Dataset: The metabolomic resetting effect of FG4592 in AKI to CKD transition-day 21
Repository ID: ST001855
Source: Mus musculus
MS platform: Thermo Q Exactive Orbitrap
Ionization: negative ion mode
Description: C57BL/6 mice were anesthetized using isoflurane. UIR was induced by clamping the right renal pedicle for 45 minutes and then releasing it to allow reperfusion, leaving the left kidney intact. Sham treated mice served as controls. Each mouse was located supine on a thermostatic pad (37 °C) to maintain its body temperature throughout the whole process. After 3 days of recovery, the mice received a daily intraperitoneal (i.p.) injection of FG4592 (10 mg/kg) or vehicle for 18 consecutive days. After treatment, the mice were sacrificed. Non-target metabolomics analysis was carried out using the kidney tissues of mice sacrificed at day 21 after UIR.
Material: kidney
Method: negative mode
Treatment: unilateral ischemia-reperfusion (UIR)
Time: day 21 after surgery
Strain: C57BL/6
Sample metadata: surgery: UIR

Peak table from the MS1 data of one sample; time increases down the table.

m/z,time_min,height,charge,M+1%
182.118,7.15,6.8e4,-,-
278.127,7.15,3.4e4,-,-
226.108,7.15,3.1e4,-,-
118.050,7.16,2.1e5,-,-
219.123,7.18,9.3e4,1,15
215.082,7.18,4.2e4,-,-
143.914,7.19,3.4e5,-,-
117.018,7.19,2.5e5,-,-
326.089,7.19,6.5e4,1,23
537.305,7.19,2.7e4,-,-
189.112,7.19,8.5e4,-,-
185.962,7.21,1.0e5,-,-
181.991,7.21,8.2e4,-,-
332.162,7.22,2.1e5,1,20
430.209,7.22,7.2e4,-,-
227.082,7.22,6.8e4,-,-
280.123,7.23,1.1e5,1,14
206.082,7.24,3.7e5,1,12
156.029,7.24,3.2e4,-,-
164.071,7.25,4.8e5,-,-
184.097,7.26,9.2e4,-,-
146.965,7.26,6.8e4,-,-
222.081,7.26,6.1e4,-,-
339.969,7.26,3.9e4,-,-
116.927,7.27,6.3e5,-,-
134.060,7.27,1.1e5,-,-
116.034,7.29,2.3e5,-,-
245.013,7.29,5.2e4,-,-
259.098,7.29,3.3e4,-,-
137.023,7.30,3.0e5,-,-
190.050,7.30,2.9e4,-,-
112.984,7.31,5.6e5,-,-
151.025,7.31,2.7e5,-,-
400.192,7.31,2.7e4,-,-
263.068,7.31,4.8e4,-,-
293.079,7.31,4.4e4,-,-
171.055,7.31,3.4e4,-,-
213.040,7.32,2.6e4,-,-
153.018,7.33,2.6e5,-,-
242.013,7.33,7.8e4,-,-
276.092,7.33,3.1e4,-,-
273.129,7.35,6.4e4,-,-
210.077,7.35,4.9e4,-,-
109.003,7.36,3.7e5,-,-
117.018,7.36,2.5e5,-,-
391.126,7.36,8.0e4,-,-
227.082,7.36,5.9e4,-,-
242.140,7.36,3.9e4,-,-
408.115,7.36,3.1e4,-,-
143.070,7.37,1.5e5,-,-
381.097,7.37,5.0e4,-,-
280.975,7.37,4.1e4,-,-
332.060,7.38,6.3e5,1,11
359.079,7.38,2.4e5,1,16
178.050,7.38,2.3e5,-,-
296.083,7.38,2.1e5,1,10
379.005,7.38,8.1e4,-,-
422.996,7.38,6.2e4,-,-
291.004,7.38,2.8e4,-,-
112.984,7.39,5.8e5,-,-
261.044,7.39,9.5e4,-,-
396.008,7.39,4.5e4,-,-
217.029,7.39,3.1e4,-,-
249.117,7.39,2.8e4,-,-
130.050,7.40,2.3e5,-,-
134.060,7.40,1.1e5,-,-
215.032,7.40,6.8e4,-,-
116.070,7.40,5.7e5,-,-
87.007,7.40,4.1e5,-,-
291.182,7.40,4.6e4,-,-
263.023,7.41,4.9e4,-,-
235.953,7.41,6.5e4,-,-
213.963,7.42,5.6e4,-,-
244.997,7.42,4.3e4,-,-
118.050,7.43,2.1e5,-,-
186.113,7.43,1.3e5,-,-
243.077,7.44,1.7e5,1,15
252.043,7.45,6.0e4,-,-
266.140,7.45,3.2e4,-,-
163.050,7.47,3.7e4,-,-
250.940,7.49,6.3e5,-,-
199.996,7.49,5.3e5,2,17
87.007,7.49,4.3e5,-,-
246.902,7.49,3.3e5,-,-
271.925,7.49,3.1e5,-,-
95.000,7.49,1.0e5,-,-
313.123,7.49,9.9e4,-,-
153.867,7.49,6.3e4,-,-
446.083,7.49,4.9e4,-,-
96.997,7.49,3.9e4,-,-
155.864,7.49,3.6e4,-,-
320.924,7.49,3.1e4,-,-
273.922,7.49,3.1e4,-,-
174.022,7.49,3.1e4,-,-
252.937,7.49,6.5e5,-,-
149.993,7.49,4.5e5,-,-
131.034,7.49,2.3e5,-,-
410.009,7.49,2.1e5,1,15
254.934,7.49,2.0e5,-,-
414.003,7.49,7.9e4,-,-
218.049,7.49,6.4e4,-,-
318.928,7.49,4.2e4,-,-
82.953,7.49,3.8e4,-,-
244.065,7.49,3.2e4,-,-
288.896,7.49,2.9e4,-,-
183.102,7.49,2.9e4,-,-
116.070,7.51,5.3e5,-,-
160.076,7.51,3.0e5,-,-
303.992,7.51,1.2e5,-,-
387.203,7.51,9.3e4,1,35
234.077,7.51,8.4e4,-,-
272.054,7.51,5.9e4,-,-
258.027,7.51,4.1e4,-,-
240.043,7.51,3.7e4,-,-
190.087,7.51,3.5e4,-,-
247.155,7.51,3.1e4,-,-
456.284,7.52,3.3e4,-,-
151.025,7.53,2.8e5,-,-
272.908,7.53,3.8e4,-,-
270.911,7.53,2.9e4,-,-
236.931,7.54,2.7e4,-,-
245.093,7.54,1.3e5,-,-
142.068,7.54,3.5e4,-,-
118.050,7.55,2.1e5,-,-
143.106,7.56,3.2e4,-,-
213.879,7.58,7.0e4,-,-
411.108,7.58,5.3e5,1,18
438.127,7.58,3.5e5,1,19
375.132,7.58,3.4e5,1,17
255.089,7.58,3.3e5,1,14
177.902,7.58,5.9e4,-,-
197.049,7.58,4.7e4,-,-
493.068,7.58,3.9e4,-,-
279.019,7.59,2.7e4,-,-
129.018,7.61,1.8e5,-,-
159.102,7.61,9.0e4,-,-
149.993,7.62,5.1e5,-,-
242.086,7.62,8.6e4,-,-
247.963,7.62,3.4e4,-,-
172.829,7.64,3.6e4,-,-
172.039,7.65,5.4e5,1,10
216.124,7.66,2.4e5,1,8
134.046,7.67,4.6e5,-,-
203.001,7.67,2.4e5,1,8
293.017,7.68,5.7e4,-,-
168.835,7.68,4.3e4,-,-
152.045,7.69,2.7e4,-,-
431.193,7.69,5.0e4,-,-
288.182,7.69,3.2e4,-,-
448.183,7.70,4.9e4,-,-
245.139,7.70,4.6e4,-,-
421.164,7.70,3.3e4,-,-
215.876,7.70,3.1e4,-,-
242.140,7.71,3.6e4,-,-
164.071,7.72,5.4e5,-,-
151.025,7.72,2.8e5,-,-
134.046,7.73,5.0e5,-,-
401.241,7.73,1.1e5,1,26
214.144,7.73,5.4e4,-,-
374.222,7.73,1.1e5,1,16
328.083,7.73,7.4e4,-,-
264.124,7.73,3.6e4,-,-
117.018,7.74,2.5e5,-,-
143.914,7.75,3.5e5,-,-
137.023,7.75,2.9e5,-,-
186.113,7.75,1.8e5,1,13
210.915,7.75,1.3e5,-,-
247.832,7.75,3.8e4,-,-
214.108,7.75,3.3e4,-,-
337.123,7.75,2.7e4,-,-
112.984,7.76,6.5e5,1,3
149.993,7.76,5.3e5,-,-
208.918,7.76,1.4e5,-,-
212.912,7.76,5.1e4,-,-
245.835,7.76,3.5e4,-,-
164.071,7.76,5.3e5,-,-
117.018,7.76,2.9e5,-,-
254.140,7.76,1.3e5,1,14
183.004,7.76,9.4e4,-,-
148.039,7.76,4.2e4,-,-
313.954,7.77,3.5e4,-,-
182.093,7.77,2.6e4,-,-
118.050,7.78,2.2e5,-,-
284.938,7.79,3.1e4,-,-
149.993,7.79,5.1e5,-,-
198.113,7.79,4.4e4,-,-
385.188,7.79,4.2e4,-,-
286.935,7.79,3.9e4,-,-
311.957,7.79,3.5e4,-,-
235.953,7.80,8.4e4,-,-
243.124,7.81,3.6e4,-,-
208.934,7.82,1.3e5,-,-
210.931,7.82,5.9e4,-,-
417.120,7.83,7.7e4,-,-
109.003,7.83,4.2e5,-,-
308.126,7.83,5.8e4,-,-
196.061,7.83,3.8e4,-,-
371.967,7.87,4.8e5,1,8
375.961,7.87,1.5e5,-,-
350.939,7.87,1.1e5,-,-
